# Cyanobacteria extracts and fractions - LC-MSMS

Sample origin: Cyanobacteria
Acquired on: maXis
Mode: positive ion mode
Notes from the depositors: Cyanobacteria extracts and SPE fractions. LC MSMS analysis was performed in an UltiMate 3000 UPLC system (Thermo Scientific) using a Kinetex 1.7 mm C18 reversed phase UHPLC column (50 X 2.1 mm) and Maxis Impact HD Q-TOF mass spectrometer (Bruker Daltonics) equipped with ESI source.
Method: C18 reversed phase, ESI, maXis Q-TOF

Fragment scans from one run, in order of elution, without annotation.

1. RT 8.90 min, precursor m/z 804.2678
147.0410, int 12
149.0197, int 17
167.0336, int 12
223.0447, int 31
225.0265, int 12
281.0388, int 17
284.9957, int 19
285.0239, int 13
299.0495, int 54
300.0496, int 25
301.0468, int 12
341.0086, int 10
355.0602, int 100
356.0608, int 41
357.0613, int 17
359.0205, int 43
359.0445, int 49
360.0416, int 15
361.0178, int 15
371.0941, int 38
372.0924, int 11
429.0828, int 24
430.0846, int 14
445.1129, int 18
467.0980, int 56
468.0981, int 17
469.0958, int 12
503.1075, int 9
541.1181, int 71
542.1186, int 40
543.1161, int 25
800.5391, int 36
800.5992, int 11
801.5474, int 18
801.6072, int 13
802.6090, int 10

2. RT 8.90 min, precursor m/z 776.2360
73.0109, int 4
149.0195, int 7
167.0321, int 7
223.0458, int 30
224.0463, int 6
225.0258, int 11
239.0787, int 3
266.9843, int 7
281.0380, int 14
282.0387, int 4
284.9962, int 20
285.9976, int 5
286.9951, int 3
297.0698, int 10
299.0495, int 42
300.0503, int 11
301.0475, int 7
341.0081, int 14
342.0081, int 5
355.0606, int 100
356.0612, int 36
357.0591, int 20
358.0593, int 5
359.0195, int 35
360.0201, int 11
361.0177, int 7
371.0924, int 33
372.0934, int 11
373.0843, int 7
415.0303, int 6
429.0828, int 23
430.0842, int 10
431.0817, int 6
445.1139, int 8
446.1143, int 3
503.1033, int 3

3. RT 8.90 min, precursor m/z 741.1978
73.0107, int 8
147.0399, int 13
149.0197, int 32
167.0324, int 27
168.0332, int 4
207.0128, int 4
221.0658, int 13
225.0251, int 21
239.0783, int 25
240.0791, int 7
281.0375, int 39
282.0381, int 10
283.0356, int 5
284.9971, int 11
299.0493, int 100
300.0502, int 27
301.0477, int 16
326.9563, int 6
341.0071, int 20
342.0092, int 6
344.9673, int 15
345.9671, int 5
355.0612, int 21
356.0612, int 9
357.0585, int 5
359.0194, int 57
360.0199, int 18
361.0174, int 10
415.0302, int 30
416.0321, int 11
417.0284, int 8
429.0817, int 12
430.0839, int 5
503.1021, int 6
651.3878, int 9
738.3966, int 7

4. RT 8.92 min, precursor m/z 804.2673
149.0204, int 14
167.0312, int 16
223.0455, int 33
225.0274, int 12
239.0808, int 13
281.0364, int 11
282.0416, int 11
284.9976, int 12
297.0703, int 13
299.0497, int 44
300.0524, int 22
301.0453, int 11
355.0611, int 100
356.0620, int 35
357.0599, int 19
359.0216, int 40
359.0416, int 34
360.0215, int 17
361.0194, int 12
361.0430, int 9
371.0941, int 27
372.0919, int 13
373.0893, int 12
415.0291, int 10
429.0835, int 21
430.0841, int 18
445.1170, int 13
467.0973, int 24
468.0966, int 13
503.1053, int 9
541.1196, int 39
542.1187, int 25
543.1127, int 18
800.5371, int 11
800.6085, int 12
801.6117, int 19

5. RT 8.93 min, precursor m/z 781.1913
149.0200, int 2
223.0459, int 6
224.0466, int 2
225.0392, int 2
266.9851, int 1
281.0373, int 2
282.0378, int 1
283.0344, int 2
284.9968, int 4
285.9975, int 2
286.9942, int 2
299.0500, int 6
300.0500, int 3
301.0472, int 4
341.0076, int 2
342.0073, int 1
343.0061, int 2
355.0603, int 11
356.0614, int 10
357.0591, int 12
358.0590, int 3
359.0194, int 5
359.0543, int 1
360.0185, int 3
361.0171, int 4
371.0926, int 3
372.0930, int 3
373.0894, int 4
429.0819, int 2
430.0827, int 2
431.0809, int 3
432.0830, int 1
447.1122, int 1
749.5202, int 5
750.5246, int 1
781.1907, int 100

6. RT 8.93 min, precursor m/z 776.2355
73.0106, int 5
149.0198, int 6
167.0323, int 6
223.0456, int 27
224.0464, int 6
225.0251, int 10
266.9843, int 7
281.0374, int 13
282.0372, int 4
284.9962, int 22
285.9970, int 5
286.9948, int 3
297.0692, int 9
299.0495, int 41
300.0493, int 11
301.0479, int 6
341.0075, int 13
342.0081, int 4
355.0603, int 100
356.0610, int 37
357.0591, int 19
358.0606, int 4
359.0193, int 34
360.0208, int 11
361.0168, int 7
371.0925, int 28
372.0934, int 11
373.0844, int 7
415.0305, int 5
429.0825, int 22
430.0828, int 9
431.0817, int 5
445.1137, int 8
446.1151, int 3
503.1024, int 3
773.5197, int 3

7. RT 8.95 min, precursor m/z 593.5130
81.0364, int 5
83.0502, int 3
85.0671, int 3
95.0540, int 9
97.0689, int 3
109.0707, int 7
121.0725, int 3
123.0879, int 5
135.0899, int 4
137.1051, int 4
147.0917, int 2
149.1065, int 3
161.1079, int 3
163.1235, int 2
237.2051, int 2
239.2200, int 5
245.2108, int 5
257.2328, int 2
263.2218, int 10
311.2470, int 11
312.2504, int 4
313.2624, int 100
314.2657, int 17
315.2682, int 3
337.2632, int 48
338.2675, int 12
339.2766, int 10
340.2836, int 4
575.5024, int 22
576.5051, int 10
577.5045, int 3
593.5126, int 3

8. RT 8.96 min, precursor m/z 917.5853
311.2474, int 2
313.2615, int 16
314.2655, int 3
337.2630, int 6
339.2792, int 4
551.2643, int 100
552.2690, int 57
553.2714, int 14
554.2729, int 3
575.5034, int 6
579.2612, int 5
580.2570, int 2
607.2531, int 5
608.2599, int 2
621.2709, int 15
622.2737, int 6
623.2738, int 4
638.2737, int 6
639.2821, int 57
640.2849, int 27
641.2888, int 5
749.5214, int 11
750.5230, int 4
775.5373, int 5
776.5352, int 3
781.1884, int 9
782.1877, int 6
783.1882, int 3
830.5764, int 9
831.5774, int 7
885.5621, int 5
886.5616, int 3
899.5751, int 4
900.5787, int 4
915.6082, int 4
917.5838, int 64

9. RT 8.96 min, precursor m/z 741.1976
73.0105, int 6
147.0403, int 14
149.0198, int 35
150.0195, int 6
167.0323, int 27
168.0327, int 5
221.0662, int 15
222.0664, int 5
225.0252, int 23
226.0265, int 5
239.0780, int 31
240.0793, int 7
281.0370, int 39
282.0379, int 10
283.0346, int 6
284.9974, int 8
299.0492, int 100
300.0483, int 29
301.0471, int 15
311.2471, int 12
326.9561, int 5
341.0083, int 19
342.0089, int 5
343.0011, int 5
344.9665, int 19
345.9684, int 5
355.0609, int 21
356.0607, int 8
359.0186, int 50
360.0206, int 19
361.0165, int 12
415.0302, int 29
416.0306, int 14
417.0292, int 9
429.0819, int 15
503.1032, int 7

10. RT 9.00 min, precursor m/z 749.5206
237.2045, int 1
311.2462, int 3
312.2509, int 1
473.3087, int 1
495.2900, int 25
496.2937, int 7
497.2959, int 1
749.5205, int 100

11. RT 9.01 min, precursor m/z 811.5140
495.2898, int 11
496.2926, int 3
521.3073, int 5
749.5211, int 3
750.5234, int 2
775.5369, int 100
776.5408, int 52
777.5444, int 11
778.5458, int 2
811.5132, int 24

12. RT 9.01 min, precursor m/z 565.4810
81.0361, int 4
83.0514, int 4
93.0366, int 4
95.0529, int 6
97.0684, int 5
107.0551, int 4
109.0710, int 6
119.0574, int 4
121.0725, int 11
123.0888, int 5
133.0747, int 3
135.0897, int 9
137.1075, int 2
139.0856, int 2
145.0763, int 4
147.0912, int 2
149.1073, int 6
151.0875, int 3
157.0782, int 3
159.0915, int 3
161.1084, int 2
163.1253, int 3
171.0927, int 2
177.1427, int 3
197.1133, int 3
205.1394, int 2
209.1141, int 2
219.1923, int 5
237.2042, int 9
311.2468, int 100
312.2502, int 21
313.2550, int 3
473.4282, int 3
547.4697, int 19
548.4749, int 7
565.4800, int 6

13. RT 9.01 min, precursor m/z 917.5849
495.2936, int 3
551.2636, int 100
552.2687, int 58
553.2724, int 16
554.2767, int 3
579.2565, int 3
607.2524, int 5
608.2576, int 2
621.2712, int 18
622.2722, int 5
623.2576, int 3
638.2759, int 8
639.2815, int 50
640.2860, int 19
641.2873, int 6
749.5192, int 37
750.5245, int 18
751.5316, int 5
830.5750, int 11
831.5767, int 6
885.5560, int 4
899.5725, int 4
900.5690, int 3
917.5855, int 59

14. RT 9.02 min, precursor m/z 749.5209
127.0122, int 1
185.0223, int 1
237.2043, int 1
243.0671, int 1
311.2471, int 3
312.2483, int 1
469.2714, int 2
473.3102, int 1
495.2893, int 23
496.2927, int 6
497.2961, int 2
521.3063, int 1
749.5203, int 100

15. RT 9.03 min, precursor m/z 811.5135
311.2466, int 16
312.2496, int 3
337.2628, int 10
338.2672, int 2
495.2896, int 12
496.2928, int 3
521.3060, int 5
573.4859, int 7
574.4921, int 3
749.5266, int 3
750.5216, int 3
775.5365, int 100
776.5408, int 44
777.5446, int 11
778.5469, int 3
811.5143, int 19

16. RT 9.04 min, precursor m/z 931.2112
149.0202, int 1
223.0441, int 2
297.0678, int 1
299.0521, int 2
300.0515, int 1
301.0475, int 1
313.2607, int 2
337.2628, int 1
339.2758, int 1
341.0084, int 1
355.0620, int 8
356.0615, int 6
357.0578, int 4
358.0605, int 1
359.0140, int 2
360.0273, int 1
361.0224, int 1
362.0078, int 1
371.0944, int 2
373.0919, int 2
415.0277, int 1
429.0884, int 2
430.0815, int 3
431.0812, int 3
432.0775, int 1
504.1078, int 1
575.5005, int 1
623.2413, int 1
707.1742, int 1
775.5339, int 3
776.5399, int 2
927.6123, int 3
928.6042, int 2
929.1999, int 1
929.6351, int 1
931.2099, int 100

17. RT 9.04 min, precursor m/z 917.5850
551.2637, int 100
552.2686, int 50
553.2723, int 13
579.2629, int 3
607.2568, int 6
608.2551, int 2
621.2698, int 15
622.2754, int 6
623.2521, int 3
638.2734, int 7
639.2825, int 56
640.2866, int 23
641.2852, int 5
749.5184, int 6
750.5234, int 4
775.5348, int 16
776.5388, int 7
777.5412, int 2
830.5758, int 10
831.5781, int 7
832.5805, int 2
885.5560, int 5
886.5606, int 2
899.5710, int 3
900.5830, int 3
917.5837, int 64

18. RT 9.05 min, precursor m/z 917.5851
551.2637, int 100
552.2679, int 55
553.2725, int 14
579.2595, int 5
607.2554, int 7
621.2703, int 16
622.2739, int 6
623.2681, int 3
638.2725, int 7
639.2816, int 55
640.2853, int 25
641.2860, int 4
775.5381, int 7
776.5388, int 3
830.5757, int 11
831.5773, int 6
885.5569, int 5
899.5689, int 4
900.5747, int 3
917.5839, int 78

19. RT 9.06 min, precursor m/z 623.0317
289.9292, int 5
331.9420, int 7
351.9494, int 8
366.2549, int 4
373.9585, int 5
393.9631, int 18
413.9690, int 12
415.9681, int 11
455.9821, int 14
457.9746, int 4
475.9884, int 21
477.9858, int 32
540.0038, int 83
541.0046, int 9
558.0131, int 26
623.0308, int 100

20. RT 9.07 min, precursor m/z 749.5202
95.0527, int 4
107.0543, int 2
109.0704, int 3
119.0578, int 3
121.0742, int 4
123.0902, int 4
135.0905, int 5
137.1068, int 3
149.1076, int 3
161.1100, int 3
163.1245, int 4
219.1928, int 2
237.2046, int 4
245.2103, int 3
263.2222, int 9
311.2462, int 100
312.2488, int 8
319.2525, int 2
334.2623, int 4
337.2634, int 66
338.2664, int 6
339.2818, int 2
370.2426, int 3
371.2520, int 2
495.2903, int 9
496.2919, int 3
517.4570, int 3
573.4845, int 39
574.4889, int 8
591.4980, int 7
612.4925, int 5
648.4753, int 4
735.5412, int 3
749.5203, int 39

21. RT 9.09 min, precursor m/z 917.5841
551.2641, int 100
552.2687, int 55
553.2719, int 13
579.2608, int 4
589.2447, int 2
607.2548, int 6
608.2599, int 2
621.2712, int 18
622.2721, int 8
623.2608, int 3
638.2722, int 6
639.2819, int 56
640.2854, int 24
641.2884, int 5
830.5753, int 11
831.5764, int 6
885.5568, int 3
886.5582, int 2
899.5745, int 5
900.5777, int 4
917.5848, int 68

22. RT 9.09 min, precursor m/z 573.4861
81.0351, int 9
93.0366, int 5
95.0529, int 17
97.0683, int 5
107.0558, int 4
109.0709, int 17
111.0841, int 3
119.0581, int 6
121.0724, int 18
123.0890, int 12
127.0841, int 3
133.0759, int 5
135.0894, int 8
137.1069, int 8
145.0753, int 3
147.0917, int 7
149.1066, int 8
151.1256, int 4
159.0927, int 4
161.1098, int 5
173.1093, int 3
177.1420, int 5
189.1407, int 4
222.1398, int 3
237.2072, int 5
245.2105, int 3
263.2215, int 14
264.2297, int 4
289.1639, int 3
311.2446, int 4
499.4513, int 7
500.4492, int 3
513.4214, int 8
517.4581, int 11
571.4654, int 4
573.4862, int 100

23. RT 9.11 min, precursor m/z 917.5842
551.2640, int 100
552.2681, int 55
553.2720, int 14
554.2759, int 3
579.2584, int 4
580.2631, int 3
607.2562, int 5
621.2730, int 13
622.2766, int 6
623.2617, int 2
638.2731, int 7
639.2816, int 52
640.2850, int 23
641.2886, int 4
775.5366, int 9
776.5387, int 5
830.5726, int 10
831.5795, int 5
885.5554, int 4
886.5613, int 2
899.5728, int 3
917.5844, int 61

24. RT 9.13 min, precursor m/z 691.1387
73.0101, int 1
223.0456, int 5
224.0484, int 3
225.0393, int 3
226.0272, int 1
227.0226, int 2
281.0364, int 2
282.0369, int 1
283.0342, int 2
284.9947, int 2
285.9989, int 1
286.9935, int 1
297.0706, int 1
299.0500, int 5
300.0499, int 3
301.0465, int 4
302.0487, int 1
341.0131, int 1
352.2745, int 1
355.0599, int 5
356.0614, int 4
357.0596, int 7
358.0576, int 1
359.0210, int 1
360.0177, int 1
361.0146, int 1
371.0929, int 1
373.0913, int 1
374.2602, int 1
429.0827, int 1
430.0838, int 1
431.0836, int 2
432.2675, int 1
654.5087, int 1
688.5109, int 1
691.1392, int 100

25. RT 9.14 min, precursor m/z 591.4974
81.0354, int 5
95.0533, int 16
109.0707, int 11
121.0731, int 8
123.0887, int 8
133.0750, int 8
135.0891, int 13
137.1060, int 5
145.0747, int 5
147.0912, int 6
149.0194, int 11
149.1073, int 12
161.1092, int 7
167.0319, int 9
173.1106, int 5
239.2196, int 7
243.1949, int 11
261.2054, int 39
262.2095, int 8
310.2985, int 9
311.2466, int 29
312.2493, int 5
313.2621, int 100
314.2654, int 23
317.2368, int 6
335.2478, int 62
336.2513, int 15
337.2628, int 18
338.2674, int 5
418.9896, int 6
485.3337, int 14
499.3505, int 22
500.3558, int 9
573.4860, int 29
574.4883, int 11
591.4974, int 9

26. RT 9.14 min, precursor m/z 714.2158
73.0105, int 6
149.0190, int 6
167.0325, int 7
223.0456, int 19
225.0260, int 11
237.0623, int 77
238.0638, int 14
239.0771, int 7
266.9837, int 7
281.0374, int 12
282.0369, int 3
284.9962, int 23
285.9948, int 6
286.9974, int 4
297.0694, int 7
299.0494, int 40
300.0492, int 8
301.0469, int 3
311.0866, int 4
341.0082, int 17
342.0090, int 5
355.0606, int 100
356.0611, int 27
357.0580, int 13
359.0193, int 48
360.0193, int 13
361.0187, int 6
371.0919, int 26
372.0923, int 5
373.0797, int 6
415.0307, int 3
429.0833, int 33
430.0830, int 8
431.0841, int 5
445.1141, int 7
632.5234, int 6

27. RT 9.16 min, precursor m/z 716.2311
73.0104, int 6
147.0400, int 4
149.0192, int 8
167.0320, int 7
223.0459, int 20
224.0471, int 4
225.0257, int 11
237.0624, int 79
238.0634, int 17
239.0640, int 8
266.9851, int 9
281.0375, int 13
284.9963, int 25
285.9965, int 7
297.0697, int 7
299.0493, int 35
300.0501, int 10
301.0471, int 5
311.0872, int 4
341.0077, int 19
342.0081, int 6
343.0053, int 4
355.0605, int 100
356.0615, int 34
357.0590, int 18
358.0588, int 4
359.0196, int 51
360.0207, int 15
361.0168, int 9
371.0926, int 25
372.0935, int 8
373.0827, int 5
429.0826, int 34
430.0831, int 14
431.0810, int 8
445.1142, int 7

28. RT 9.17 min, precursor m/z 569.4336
95.0533, int 7
105.0390, int 9
107.0551, int 14
109.0710, int 100
119.0568, int 28
121.0728, int 18
123.0880, int 7
131.0580, int 15
133.0380, int 8
133.0751, int 19
135.0899, int 8
137.0695, int 8
143.0592, int 8
145.0761, int 27
147.0902, int 20
149.1092, int 8
157.0781, int 23
159.0926, int 16
161.1091, int 10
169.0791, int 9
171.0943, int 26
173.1101, int 12
175.1274, int 11
177.1416, int 11
183.0951, int 12
185.1122, int 13
191.1232, int 8
195.0966, int 10
197.1121, int 23
199.1283, int 8
205.1407, int 9
209.1151, int 17
211.1294, int 10
221.1339, int 24
223.1309, int 12
349.2444, int 9

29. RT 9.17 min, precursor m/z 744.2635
147.0408, int 7
149.0187, int 26
163.0380, int 28
167.0316, int 17
181.0494, int 15
221.0688, int 9
223.0456, int 8
225.0254, int 24
237.0627, int 100
238.0645, int 43
239.0687, int 26
240.0609, int 6
281.0396, int 13
284.9966, int 11
285.9995, int 7
299.0493, int 61
300.0500, int 20
301.0471, int 15
311.0866, int 7
341.0067, int 11
355.0603, int 57
356.0619, int 18
357.0584, int 11
359.0173, int 45
360.0232, int 7
371.0910, int 13
415.0295, int 11
416.0280, int 8
429.0796, int 20
430.0845, int 13
431.0797, int 8
467.0947, int 9
541.1171, int 11
542.1246, int 9
670.5067, int 7
683.1956, int 8

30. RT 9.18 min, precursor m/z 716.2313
73.0105, int 8
149.0194, int 8
167.0324, int 8
223.0456, int 22
224.0465, int 4
225.0257, int 15
237.0624, int 88
238.0637, int 20
239.0640, int 8
266.9848, int 10
281.0374, int 15
282.0388, int 4
284.9964, int 30
285.9971, int 7
286.9944, int 4
297.0699, int 6
299.0495, int 40
300.0499, int 12
301.0476, int 6
311.0872, int 4
341.0076, int 22
342.0083, int 6
355.0603, int 100
356.0613, int 37
357.0581, int 21
358.0599, int 4
359.0194, int 55
360.0194, int 16
361.0170, int 10
371.0928, int 23
372.0930, int 9
373.0808, int 5
429.0822, int 30
430.0838, int 14
431.0797, int 8
445.1145, int 7
